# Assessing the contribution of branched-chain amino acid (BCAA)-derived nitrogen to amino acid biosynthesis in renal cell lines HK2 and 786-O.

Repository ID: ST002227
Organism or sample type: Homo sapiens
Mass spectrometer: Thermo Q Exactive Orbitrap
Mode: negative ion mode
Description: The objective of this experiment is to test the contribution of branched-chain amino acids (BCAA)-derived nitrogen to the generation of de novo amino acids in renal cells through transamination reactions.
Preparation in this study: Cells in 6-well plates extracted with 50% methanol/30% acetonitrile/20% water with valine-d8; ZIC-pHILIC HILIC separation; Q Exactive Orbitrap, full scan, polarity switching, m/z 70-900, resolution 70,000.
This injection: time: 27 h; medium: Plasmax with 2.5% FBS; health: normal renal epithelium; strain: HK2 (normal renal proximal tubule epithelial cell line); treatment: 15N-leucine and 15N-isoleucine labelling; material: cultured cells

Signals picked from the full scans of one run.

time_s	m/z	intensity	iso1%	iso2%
427	195.975	1.6e5	-	-
427	193.978	1.2e5	-	-
427	197.972	9.6e4	-	-
427	348.887	8.9e4	-	-
427	87.972	8.4e4	-	-
427	89.969	7.8e4	-	-
427	301.981	7.2e4	-	-
427	303.979	5.8e4	-	-
427	288.876	5.1e4	-	-
428	131.034	3.1e5	-	-
428	116.035	2.9e5	-	-
428	145.050	1.9e5	-	-
428	346.890	1.8e5	-	-
428	99.925	1.7e5	-	-
428	150.889	1.5e5	-	-
428	96.960	1.3e5	-	-
428	142.050	1.2e5	-	-
428	173.081	7.6e4	-	-
428	96.980	6.5e4	-	-
428	119.035	5.4e4	-	-
428	248.978	5.1e4	-	-
429	88.004	4.1e5	-	-
429	183.081	2.5e5	-	-
429	115.003	1.9e5	-	-
429	102.019	1.6e5	-	-
429	112.999	1.2e5	-	-
429	144.991	9.3e4	-	-
429	128.900	8.3e4	-	-
429	158.082	6.0e4	-	-
430	91.022	6.1e5	-	-
430	132.886	2.2e5	-	-
430	216.964	1.1e5	-	-
430	144.066	5.1e4	-	-
432	216.042	3.7e5	-	-
432	232.050	2.5e5	-	-
432	130.050	2.4e5	-	-
432	234.047	2.2e5	-	-
432	204.040	8.7e4	-	-
432	105.019	6.6e4	-	-
432	328.756	6.2e4	-	-
432	168.077	6.1e4	-	-
433	391.025	5.7e5	-	-
433	254.032	3.1e5	-	-
433	128.035	2.6e5	-	-
433	321.002	2.2e5	-	-
433	238.024	2.0e5	-	-
433	256.029	1.9e5	-	-
433	390.028	1.8e5	-	-
433	114.030	1.8e5	-	-
433	218.039	1.6e5	-	-
433	371.946	1.4e5	-	-
433	292.891	1.3e5	-	-
433	76.970	1.3e5	-	-
433	369.949	1.2e5	-	-
433	393.155	1.2e5	-	-
433	360.010	1.0e5	-	-
433	313.048	9.9e4	-	-
433	392.022	9.8e4	-	-
433	395.152	8.4e4	-	-
433	442.866	8.2e4	-	-
433	389.888	7.8e4	-	-
433	370.867	7.6e4	-	-
433	377.147	7.6e4	-	-
433	391.885	6.8e4	-	-
433	240.022	6.8e4	-	-
433	357.179	6.5e4	-	-
433	170.101	6.5e4	-	-
433	326.758	5.8e4	-	-
433	663.734	5.8e4	-	-
433	138.875	5.5e4	-	-
433	444.672	5.4e4	-	-
433	376.117	5.3e4	-	-
434	364.888	6.7e5	25	48
434	188.092	5.9e5	-	-
434	361.006	3.8e5	-	-
434	310.901	2.6e5	18	-
434	129.055	2.6e5	-	-
434	234.921	2.6e5	-	-
434	193.012	2.5e5	-	-
434	290.905	2.4e5	-	-
434	469.001	2.0e5	46	-
434	346.878	1.6e5	-	-
434	429.905	1.4e5	-	-
434	139.984	1.1e5	-	-
434	195.009	1.0e5	-	-
434	177.033	9.7e4	-	-
434	269.058	8.7e4	-	-
434	431.902	8.6e4	-	-
434	118.899	8.2e4	-	-
434	345.010	7.9e4	-	-
434	487.863	7.5e4	-	-
434	295.051	7.3e4	-	-
434	162.838	6.2e4	-	-
434	137.000	6.1e4	-	-
434	316.980	5.7e4	-	-
434	316.139	5.5e4	-	-
434	181.028	5.5e4	-	-
434	475.093	5.4e4	-	-
434	605.777	5.3e4	-	-
436	112.017	8.0e5	-	-
436	212.928	6.9e5	-	-
436	273.100	6.8e5	-	-
436	243.061	6.1e5	9	-
436	233.923	4.5e5	-	-
436	329.151	3.4e5	-	-
436	159.066	1.5e5	-	-
436	244.058	1.3e5	-	-
436	328.168	1.1e5	-	-
436	256.058	1.0e5	-	-
436	373.943	9.6e4	-	-
436	130.087	8.4e4	-	-
436	489.860	7.3e4	-	-
436	247.039	7.2e4	-	-
436	427.908	6.8e4	-	-
436	191.019	6.1e4	-	-
436	473.096	5.1e4	-	-
437	162.040	8.3e5	8	-
437	270.897	2.8e5	-	-
437	82.954	1.9e5	-	-
437	76.970	1.8e5	-	-
437	294.178	1.4e5	-	-
437	242.103	1.2e5	-	-
437	140.071	8.6e4	-	-
437	132.030	8.4e4	-	-
437	244.118	7.6e4	-	-
437	76.959	7.6e4	-	-
437	187.097	7.3e4	-	-
437	108.937	7.2e4	-	-
437	163.024	6.6e4	-	-
437	226.108	5.7e4	-	-
437	259.075	5.5e4	-	-
437	547.818	5.2e4	-	-
438	101.024	6.2e5	-	-
438	268.900	5.5e5	-	-
438	132.954	4.1e5	-	-
438	275.097	2.3e5	-	-
438	331.149	1.1e5	-	-
438	118.951	1.0e5	-	-
438	269.900	9.9e4	-	-
438	239.128	8.0e4	-	-
438	134.047	6.7e4	-	-
438	199.097	6.2e4	-	-
438	533.051	5.8e4	-	-
438	233.102	5.8e4	-	-
438	198.017	5.7e4	-	-
438	184.061	5.3e4	-	-
438	201.076	5.1e4	-	-
439	417.178	1.3e5	-	-
439	161.045	1.1e5	-	-
439	189.076	1.0e5	-	-
439	172.842	8.4e4	-	-
439	113.024	8.4e4	-	-
439	147.029	7.2e4	-	-
439	153.868	7.1e4	-	-
439	146.045	6.5e4	-	-
439	330.155	6.0e4	-	-
439	155.865	5.1e4	-	-
441	222.097	8.5e5	10	-
441	170.832	5.0e5	-	-
441	103.999	4.6e5	-	-
441	149.096	1.1e5	-	-
441	117.055	9.5e4	-	-
441	160.097	8.4e4	-	-
441	84.951	7.8e4	-	-
441	88.048	7.7e4	-	-
441	155.071	7.1e4	-	-
441	258.981	6.3e4	-	-
441	206.103	6.0e4	-	-
441	127.040	5.8e4	-	-
442	94.925	6.9e5	-	-
442	168.835	3.3e5	-	-
442	154.036	2.2e5	-	-
442	126.905	7.8e4	-	-
442	260.979	7.4e4	-	-
442	348.875	6.7e4	-	-
442	240.063	5.4e4	-	-
442	122.024	5.2e4	-	-
443	173.828	6.4e5	-	-
443	123.902	6.1e5	-	-
443	174.828	1.1e5	-	-
443	199.804	9.6e4	-	-
443	174.839	7.2e4	-	-
443	202.048	5.4e4	-	-
445	125.899	2.1e5	-	-
445	115.053	6.4e4	-	-
445	158.982	5.2e4	-	-
446	172.829	2.8e5	-	-
446	98.024	2.3e5	-	-
446	197.807	1.6e5	-	-
446	195.810	1.4e5	-	-
446	119.947	1.3e5	-	-
446	167.833	6.4e4	-	-
446	211.000	6.0e4	-	-
447	185.081	8.8e4	-	-
447	219.186	8.5e4	-	-
447	175.825	7.1e4	-	-
447	100.004	5.1e4	-	-
448	121.029	7.8e5	-	-
448	170.832	5.1e5	-	-
448	84.009	3.6e5	-	-
